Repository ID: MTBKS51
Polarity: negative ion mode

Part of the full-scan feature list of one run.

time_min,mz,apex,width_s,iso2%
12.13,199.799,1.5e1,5,-
12.13,146.935,1.0e1,10,-
12.13,103.924,6.1e0,3,-
12.14,112.981,1.0e1,3,-
12.14,157.866,7.7e0,4,-
12.14,143.865,6.1e0,6,-
12.15,170.837,2.3e1,5,-
12.15,311.169,1.8e1,7,-
12.16,197.807,3.5e1,34,-
12.17,339.203,8.1e0,5,-
12.17,272.774,6.1e0,4,-
12.18,125.926,1.5e1,10,-
12.19,127.869,1.5e1,8,-
12.19,405.264,2.4e1,4,-
12.20,153.874,9.1e0,10,-
12.21,136.891,1.2e1,5,-
12.23,162.985,1.2e1,7,-
12.24,195.807,2.3e1,4,-
12.24,134.989,1.0e1,7,-
12.25,117.925,2.8e1,6,-
12.25,114.929,9.6e0,6,-
12.25,205.831,6.4e0,4,-
12.26,134.893,2.6e1,11,-
12.26,118.925,1.2e1,6,-
12.27,199.857,1.3e1,7,-
12.28,102.947,1.2e1,3,-
12.28,174.829,9.1e0,7,-
12.28,135.898,5.1e0,4,-
12.30,126.933,6.1e0,5,-
12.30,833.521,4.1e0,5,-
12.30,168.833,2.0e1,4,-
12.30,136.884,1.4e1,6,-
12.31,103.920,8.1e0,3,-
12.32,485.279,2.3e1,5,-
12.32,101.933,8.1e0,6,-
12.32,129.862,6.1e0,5,-
12.33,183.011,1.2e1,7,-
12.34,102.951,9.4e0,2,-
12.34,143.984,4.1e0,6,-
12.35,168.838,2.0e1,5,-
